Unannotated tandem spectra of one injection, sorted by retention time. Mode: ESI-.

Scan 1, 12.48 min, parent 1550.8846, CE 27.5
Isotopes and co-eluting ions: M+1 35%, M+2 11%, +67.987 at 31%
dominant, > 50 %: 306.083 1482.895
intermediate, 10–50 %: 303.233 328.066 415.947 768.485 972.737 973.019 1118.980 1175.800 1481.891
minor, ≤ 10 %: 218.067 226.555 227.311 257.026 301.378 409.507 785.661

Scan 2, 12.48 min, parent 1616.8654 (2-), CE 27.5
dominant, > 50 %: 1480.890
intermediate, 10–50 %: 306.084 328.064 1173.811 1481.887 1524.859
minor, ≤ 10 %: 443.473 464.843 621.132 874.003 970.720 1133.299 1435.096 1502.901 1614.228 2247.009 2389.914

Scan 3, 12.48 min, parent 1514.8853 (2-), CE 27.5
dominant, > 50 %: 1480.890 1481.892
intermediate, 10–50 %: 306.083 328.065 1173.802 1482.904
minor, ≤ 10 %: 286.553 646.617 1174.805 1480.526 1503.850 1650.574 2825.030

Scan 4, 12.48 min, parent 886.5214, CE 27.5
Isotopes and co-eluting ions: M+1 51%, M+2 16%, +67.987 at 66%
dominant, > 50 %: 303.233
intermediate, 10–50 %: 91.975 446.304 464.314 750.545
minor, ≤ 10 %: 67.008 105.098 200.933 259.243 620.374

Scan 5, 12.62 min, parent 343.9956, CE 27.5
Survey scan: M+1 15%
dominant, > 50 %: 91.977 300.005
intermediate, 10–50 %: 96.044 103.921 256.016

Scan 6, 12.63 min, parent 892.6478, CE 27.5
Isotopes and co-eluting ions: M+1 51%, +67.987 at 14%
dominant, > 50 %: 303.233
intermediate, 10–50 %: 91.973 91.979 546.391 711.471
minor, ≤ 10 %: 86.994 181.970 259.242 629.283

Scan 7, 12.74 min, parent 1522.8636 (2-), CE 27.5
dominant, > 50 %: 1454.873
intermediate, 10–50 %: 306.083 328.065 1147.784
minor, ≤ 10 %: 944.705 1455.874 1476.852

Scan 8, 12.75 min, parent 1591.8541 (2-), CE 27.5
dominant, > 50 %: 1455.877
intermediate, 10–50 %: 306.083 328.065 769.619 1148.782 1454.875
minor, ≤ 10 %: 265.669 864.223 1147.784 1456.858 1802.751 2333.748 3008.389

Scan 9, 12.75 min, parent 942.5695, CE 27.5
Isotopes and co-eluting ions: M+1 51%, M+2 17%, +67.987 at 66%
dominant, > 50 %: 112.987
intermediate, 10–50 %: 91.974
minor, ≤ 10 %: 66.027 434.968 435.331 571.913 615.756 831.178

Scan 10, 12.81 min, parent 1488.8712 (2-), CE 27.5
dominant, > 50 %: 1454.868 1455.887
intermediate, 10–50 %: 246.401 247.370 277.779 279.232 306.082 350.029 480.188 621.723 681.832 719.678 798.289 1015.437 1410.888 1622.942 1754.742 2390.759

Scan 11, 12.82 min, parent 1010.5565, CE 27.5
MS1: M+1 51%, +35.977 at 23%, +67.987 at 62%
dominant, > 50 %: 112.987
intermediate, 10–50 %: 91.972 91.978
minor, ≤ 10 %: 108.918 129.057 887.338

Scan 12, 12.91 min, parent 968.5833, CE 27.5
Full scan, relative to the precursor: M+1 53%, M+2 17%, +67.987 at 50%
dominant, > 50 %: 112.987
intermediate, 10–50 %: 91.977
minor, ≤ 10 %: 180.974

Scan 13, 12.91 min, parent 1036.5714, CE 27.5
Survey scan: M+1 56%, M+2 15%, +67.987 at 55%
dominant, > 50 %: 112.987
intermediate, 10–50 %: 91.975
minor, ≤ 10 %: 180.974 221.252 872.170 955.361

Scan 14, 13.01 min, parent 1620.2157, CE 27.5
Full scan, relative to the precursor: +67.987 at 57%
dominant, > 50 %: 281.249
intermediate, 10–50 %: 282.252 283.264 284.266 772.586 773.587
minor, ≤ 10 %: 120.252 176.255 265.769 436.581 504.236 519.766

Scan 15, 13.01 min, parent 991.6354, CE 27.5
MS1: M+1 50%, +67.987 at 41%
dominant, > 50 %: 112.987
intermediate, 10–50 %: 91.977 795.643
minor, ≤ 10 %: 180.973

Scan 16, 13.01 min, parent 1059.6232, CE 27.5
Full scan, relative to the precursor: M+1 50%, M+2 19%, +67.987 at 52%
dominant, > 50 %: 112.987
intermediate, 10–50 %: 91.973 91.979
minor, ≤ 10 %: 98.965 180.974 226.743 254.040 320.994 698.355 835.931 1044.809

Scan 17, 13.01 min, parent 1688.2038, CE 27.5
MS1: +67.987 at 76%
dominant, > 50 %: 281.247 486.654 549.983
intermediate, 10–50 %: 125.097 127.296 129.713 130.037 159.385 161.127 167.607 170.790 182.967 228.426 240.135 270.600

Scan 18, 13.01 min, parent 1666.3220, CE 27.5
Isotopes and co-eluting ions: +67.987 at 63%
dominant, > 50 %: 795.640
minor, ≤ 10 %: 168.044 199.991 553.949 948.522 948.709

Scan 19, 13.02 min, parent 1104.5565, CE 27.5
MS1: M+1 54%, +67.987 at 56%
dominant, > 50 %: 112.987
intermediate, 10–50 %: 91.973 91.979 180.974
minor, ≤ 10 %: 118.936 132.123 137.875 177.148 420.678 458.559 461.117 481.711

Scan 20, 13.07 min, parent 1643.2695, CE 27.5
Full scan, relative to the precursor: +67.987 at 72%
dominant, > 50 %: 795.641
intermediate, 10–50 %: 281.249
minor, ≤ 10 %: 168.044 283.263 386.625 498.075 751.585 1229.222 1564.306

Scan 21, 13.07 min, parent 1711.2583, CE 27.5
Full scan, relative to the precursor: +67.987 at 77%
dominant, > 50 %: 795.637 796.641
intermediate, 10–50 %: 142.536 163.715 204.303 227.855 273.495 442.238 829.672 858.073 1696.544

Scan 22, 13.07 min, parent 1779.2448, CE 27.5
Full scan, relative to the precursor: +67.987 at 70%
dominant, > 50 %: 795.642
intermediate, 10–50 %: 142.803 183.500 272.998 285.929 538.313 895.080 1270.674 1354.908

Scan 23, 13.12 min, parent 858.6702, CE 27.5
dominant, > 50 %: 281.248 307.265 798.648
intermediate, 10–50 %: 78.960 91.972 91.978 168.045 279.233 283.266 309.282 335.202 335.298 471.136 833.074
minor, ≤ 10 %: 156.842 327.029

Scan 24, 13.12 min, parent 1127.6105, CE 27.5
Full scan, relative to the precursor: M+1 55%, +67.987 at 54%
dominant, > 50 %: 112.987
intermediate, 10–50 %: 91.973 180.974 248.960 385.964 390.342 790.459 1024.711
minor, ≤ 10 %: 242.191 326.055 358.837 710.182 716.358 795.633

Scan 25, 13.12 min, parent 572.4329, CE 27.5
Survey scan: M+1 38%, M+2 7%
dominant, > 50 %: 572.433
intermediate, 10–50 %: 91.972 91.978
minor, ≤ 10 %: 55.914 55.961 233.157 250.023 290.866 357.943

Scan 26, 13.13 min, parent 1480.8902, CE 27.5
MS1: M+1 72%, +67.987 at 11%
dominant, > 50 %: 306.084 1480.890
intermediate, 10–50 %: 250.030 417.198 632.881 1311.237

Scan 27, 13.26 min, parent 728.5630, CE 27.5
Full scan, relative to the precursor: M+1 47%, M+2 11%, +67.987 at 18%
dominant, > 50 %: 279.233
minor, ≤ 10 %: 466.328

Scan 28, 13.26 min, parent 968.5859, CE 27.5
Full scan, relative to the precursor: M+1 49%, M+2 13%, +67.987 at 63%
dominant, > 50 %: 112.987
intermediate, 10–50 %: 91.974 938.395
minor, ≤ 10 %: 139.848 146.148 167.020 335.141 613.295

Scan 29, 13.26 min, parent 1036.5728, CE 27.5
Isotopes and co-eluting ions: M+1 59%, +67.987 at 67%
dominant, > 50 %: 112.987
intermediate, 10–50 %: 91.977 650.219
minor, ≤ 10 %: 148.823 180.974 231.834 257.017 276.339

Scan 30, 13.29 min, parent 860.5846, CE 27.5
dominant, > 50 %: 91.977 307.264 308.268
intermediate, 10–50 %: 165.837 283.266 284.268 295.704 309.271 324.921 327.234 493.458

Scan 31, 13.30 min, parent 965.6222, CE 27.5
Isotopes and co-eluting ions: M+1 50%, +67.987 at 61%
dominant, > 50 %: 112.987
intermediate, 10–50 %: 91.974 769.626
minor, ≤ 10 %: 180.973 188.987 267.959 338.397 533.835

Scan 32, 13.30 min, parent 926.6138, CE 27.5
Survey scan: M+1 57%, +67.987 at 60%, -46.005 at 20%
dominant, > 50 %: 112.987
intermediate, 10–50 %: 91.974
minor, ≤ 10 %: 413.026 908.318

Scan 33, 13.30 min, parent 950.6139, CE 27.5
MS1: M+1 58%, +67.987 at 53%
dominant, > 50 %: 112.987
intermediate, 10–50 %: 86.922 91.973 440.511 507.787 540.646 737.129 880.871 938.621

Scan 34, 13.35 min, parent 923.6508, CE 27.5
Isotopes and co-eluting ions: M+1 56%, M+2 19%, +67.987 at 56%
dominant, > 50 %: 112.987
intermediate, 10–50 %: 91.975 543.331 795.642
minor, ≤ 10 %: 94.873 100.136 256.210

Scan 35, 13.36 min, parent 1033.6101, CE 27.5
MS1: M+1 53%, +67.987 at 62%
dominant, > 50 %: 112.987
intermediate, 10–50 %: 91.971 91.977 180.974
minor, ≤ 10 %: 111.882 114.079 118.085 142.085 328.669 559.255 912.917 935.436

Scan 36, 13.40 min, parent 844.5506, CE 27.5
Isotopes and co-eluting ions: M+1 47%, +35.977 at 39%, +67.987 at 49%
dominant, > 50 %: 91.975 329.250
intermediate, 10–50 %: 68.053 131.875 279.233 285.258 379.158 392.967 464.314 603.236 642.183 695.291 779.892

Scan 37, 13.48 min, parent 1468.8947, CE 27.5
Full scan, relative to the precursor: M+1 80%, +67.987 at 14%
dominant, > 50 %: 306.083 1468.881
intermediate, 10–50 %: 102.114 176.899 220.756 362.743 946.598 1211.679

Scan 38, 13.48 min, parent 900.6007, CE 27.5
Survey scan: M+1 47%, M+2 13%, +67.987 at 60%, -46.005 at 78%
dominant, > 50 %: 91.978 112.987
intermediate, 10–50 %: 153.093 186.072 197.837 516.517 521.912 805.224

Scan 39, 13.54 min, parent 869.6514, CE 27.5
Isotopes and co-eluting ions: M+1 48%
dominant, > 50 %: 61.988
intermediate, 10–50 %: 91.977 359.295 360.301
minor, ≤ 10 %: 152.112 186.086 373.387 466.347

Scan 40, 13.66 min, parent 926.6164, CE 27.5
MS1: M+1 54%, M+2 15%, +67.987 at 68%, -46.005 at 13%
dominant, > 50 %: 112.987
intermediate, 10–50 %: 91.865 91.973 91.979 152.956 186.939 225.953 568.770
minor, ≤ 10 %: 95.104

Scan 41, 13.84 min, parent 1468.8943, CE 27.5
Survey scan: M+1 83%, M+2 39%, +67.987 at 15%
dominant, > 50 %: 306.083 1468.888
intermediate, 10–50 %: 158.047 634.617 958.722 1161.799
minor, ≤ 10 %: 101.026 113.026 116.037 119.036 142.052 143.036 154.052 186.042 202.073 218.068 262.093 796.670

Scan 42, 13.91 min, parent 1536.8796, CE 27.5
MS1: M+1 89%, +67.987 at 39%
dominant, > 50 %: 306.083 1468.893
intermediate, 10–50 %: 328.064 958.718 1161.802
minor, ≤ 10 %: 116.037 138.400 149.395 158.047 262.094 517.029 1039.610

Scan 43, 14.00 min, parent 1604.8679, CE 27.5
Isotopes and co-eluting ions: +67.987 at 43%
dominant, > 50 %: 1468.888
intermediate, 10–50 %: 121.673 158.047 163.667 168.063 222.066 238.344 269.572 281.099 285.484 306.084 318.236 328.065 342.135 460.532 792.605
minor, ≤ 10 %: 138.712

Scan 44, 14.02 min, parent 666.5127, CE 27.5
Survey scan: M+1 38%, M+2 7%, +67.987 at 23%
dominant, > 50 %: 241.218
intermediate, 10–50 %: 91.976 152.997 288.293 377.208
minor, ≤ 10 %: 54.008 56.063 56.965 78.959 85.095 182.808 395.221 400.965 550.702

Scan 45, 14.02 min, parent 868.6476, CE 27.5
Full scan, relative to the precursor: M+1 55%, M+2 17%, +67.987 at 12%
dominant, > 50 %: 331.265
intermediate, 10–50 %: 91.974 91.979 161.090 182.860 494.361
minor, ≤ 10 %: 117.143

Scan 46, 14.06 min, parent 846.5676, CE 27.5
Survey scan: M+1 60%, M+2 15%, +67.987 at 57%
dominant, > 50 %: 331.264
intermediate, 10–50 %: 91.973 91.979 281.248 295.265 297.279 464.311
minor, ≤ 10 %: 75.086 190.989 231.289 263.304 556.046 610.713 696.241 786.653

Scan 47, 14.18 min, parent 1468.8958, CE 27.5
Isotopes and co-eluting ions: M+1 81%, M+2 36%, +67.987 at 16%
dominant, > 50 %: 306.083
intermediate, 10–50 %: 120.125 161.048 181.035 454.462 887.283

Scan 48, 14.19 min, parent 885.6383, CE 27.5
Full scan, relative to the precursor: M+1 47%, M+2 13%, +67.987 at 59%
dominant, > 50 %: 112.987
intermediate, 10–50 %: 89.965 91.972 91.978 168.974 333.279 334.281

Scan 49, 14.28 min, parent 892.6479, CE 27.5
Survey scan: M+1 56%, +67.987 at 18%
dominant, > 50 %: 91.977 303.233
intermediate, 10–50 %: 81.107 218.130 283.243 327.233 513.279 522.388 701.148 738.973 786.120 828.687

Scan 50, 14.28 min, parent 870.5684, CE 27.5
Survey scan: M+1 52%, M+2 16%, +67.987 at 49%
dominant, > 50 %: 91.977 327.232
intermediate, 10–50 %: 99.082 118.071 176.170 256.985 271.166 283.244 331.265 332.270 810.651

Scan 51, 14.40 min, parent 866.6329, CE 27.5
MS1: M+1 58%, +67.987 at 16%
dominant, > 50 %: 303.233
intermediate, 10–50 %: 91.977 520.378
minor, ≤ 10 %: 78.062 259.242 351.229 367.127 376.926 407.810 502.368 562.583 640.120

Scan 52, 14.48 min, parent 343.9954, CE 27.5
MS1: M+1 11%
dominant, > 50 %: 91.974 256.015 300.005 343.995
intermediate, 10–50 %: 74.978 158.925 227.983

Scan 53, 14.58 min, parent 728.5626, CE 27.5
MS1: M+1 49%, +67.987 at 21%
dominant, > 50 %: 281.249
minor, ≤ 10 %: 91.972 91.978 464.315

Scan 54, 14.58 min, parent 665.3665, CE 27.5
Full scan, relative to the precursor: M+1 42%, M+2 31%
dominant, > 50 %: 91.974
intermediate, 10–50 %: 91.104 127.109 152.998 251.922 435.100 599.333

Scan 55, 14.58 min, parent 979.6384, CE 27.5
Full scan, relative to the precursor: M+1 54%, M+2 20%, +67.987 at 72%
dominant, > 50 %: 112.987
intermediate, 10–50 %: 91.974 332.093 783.635
minor, ≤ 10 %: 265.129 310.270 339.007

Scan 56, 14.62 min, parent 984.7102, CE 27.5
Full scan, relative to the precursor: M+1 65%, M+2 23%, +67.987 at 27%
dominant, > 50 %: 303.234
intermediate, 10–50 %: 91.976 134.096 145.831 159.841 283.264 465.063 709.356 757.766 762.378 763.696 768.787

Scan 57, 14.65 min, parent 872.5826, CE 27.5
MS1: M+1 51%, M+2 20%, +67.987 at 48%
dominant, > 50 %: 303.232 327.234
intermediate, 10–50 %: 91.972 91.978 166.131 283.243 444.794 494.363 516.907 518.365 541.514 727.731 764.139 844.964

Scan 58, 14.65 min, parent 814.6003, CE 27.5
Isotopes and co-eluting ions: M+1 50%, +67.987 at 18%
dominant, > 50 %: 279.233
intermediate, 10–50 %: 91.975
minor, ≤ 10 %: 89.025 101.026 191.025 281.055 606.581

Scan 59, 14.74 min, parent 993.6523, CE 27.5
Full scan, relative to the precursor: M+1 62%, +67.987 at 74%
dominant, > 50 %: 112.987
intermediate, 10–50 %: 797.652
minor, ≤ 10 %: 91.976 180.973

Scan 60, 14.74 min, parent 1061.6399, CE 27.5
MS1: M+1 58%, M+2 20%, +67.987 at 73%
dominant, > 50 %: 112.987
intermediate, 10–50 %: 91.976
minor, ≤ 10 %: 180.974 797.655

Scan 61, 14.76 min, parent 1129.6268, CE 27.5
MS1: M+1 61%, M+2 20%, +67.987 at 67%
dominant, > 50 %: 112.987
intermediate, 10–50 %: 180.974 248.962
minor, ≤ 10 %: 91.972 91.978

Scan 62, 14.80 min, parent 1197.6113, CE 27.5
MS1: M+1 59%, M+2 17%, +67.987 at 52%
dominant, > 50 %: 91.976 112.987
intermediate, 10–50 %: 118.091 180.974 248.961 291.717 497.819 556.907
minor, ≤ 10 %: 195.043

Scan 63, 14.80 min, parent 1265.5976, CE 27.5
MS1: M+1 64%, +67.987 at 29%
dominant, > 50 %: 91.977 112.987
intermediate, 10–50 %: 104.046 248.960 435.927 617.988 722.393 733.388

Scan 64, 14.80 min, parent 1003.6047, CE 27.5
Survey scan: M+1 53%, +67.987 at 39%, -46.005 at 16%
dominant, > 50 %: 91.972 91.978 146.940
intermediate, 10–50 %: 102.950 143.817 229.128 370.827 429.825 659.359 659.472

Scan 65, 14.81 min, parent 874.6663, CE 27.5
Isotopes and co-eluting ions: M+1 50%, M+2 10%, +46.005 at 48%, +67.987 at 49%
dominant, > 50 %: 61.988
intermediate, 10–50 %: 91.974 797.655
minor, ≤ 10 %: 68.929 74.068 75.878 78.960 141.872 168.043

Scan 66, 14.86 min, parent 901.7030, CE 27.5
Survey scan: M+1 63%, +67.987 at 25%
dominant, > 50 %: 89.025 797.654
intermediate, 10–50 %: 91.972 91.978 160.986 168.044 279.250 813.555
minor, ≤ 10 %: 350.813

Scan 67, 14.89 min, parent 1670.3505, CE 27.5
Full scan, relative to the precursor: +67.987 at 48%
dominant, > 50 %: 797.655 798.659
intermediate, 10–50 %: 168.044

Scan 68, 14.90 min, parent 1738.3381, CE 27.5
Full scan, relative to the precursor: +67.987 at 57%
dominant, > 50 %: 797.654 798.661
intermediate, 10–50 %: 168.044
minor, ≤ 10 %: 180.561 432.824 445.925 607.967 1036.457 1211.443 1226.337

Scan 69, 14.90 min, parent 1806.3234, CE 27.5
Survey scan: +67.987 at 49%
dominant, > 50 %: 797.652
intermediate, 10–50 %: 168.043 507.887 704.247 798.652 840.416 1466.274 1615.711
minor, ≤ 10 %: 156.681 180.973 222.816 246.220 278.754

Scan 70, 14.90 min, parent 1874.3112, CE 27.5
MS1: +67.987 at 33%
dominant, > 50 %: 797.655 798.663
intermediate, 10–50 %: 130.593 138.110 183.848 210.832 218.599 368.985 401.187 424.774 638.511 1738.570

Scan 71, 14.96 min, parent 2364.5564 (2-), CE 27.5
dominant, > 50 %: 1482.906
intermediate, 10–50 %: 1238.552 1483.917 3221.971
minor, ≤ 10 %: 334.103 596.729 631.360

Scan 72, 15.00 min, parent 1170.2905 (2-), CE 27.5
dominant, > 50 %: 222.420 316.350 382.601 423.998 473.726 506.949 651.069 716.215 746.660 1919.115

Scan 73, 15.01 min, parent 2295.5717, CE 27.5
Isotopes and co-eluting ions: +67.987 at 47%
dominant, > 50 %: 306.083 1482.907 1483.904
intermediate, 10–50 %: 384.737 535.740 553.148 1001.210 1166.021 1177.616 1192.860 1645.794

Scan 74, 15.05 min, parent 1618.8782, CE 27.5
dominant, > 50 %: 771.639
intermediate, 10–50 %: 168.044 772.648
minor, ≤ 10 %: 254.598 324.815 376.727 596.516 663.486 1299.954 1482.917

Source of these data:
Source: Mus musculus
Acquired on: Thermo Q Exactive Orbitrap
Treatment: dimethyl fumarate
Material: blood plasma
Medium: high-fat diet
Sample: diet: HFD; sample source: Plasma; chromatography: Reversed phase; Thermo Acclaim C30 (150 x 2.1mm,3um)
Title: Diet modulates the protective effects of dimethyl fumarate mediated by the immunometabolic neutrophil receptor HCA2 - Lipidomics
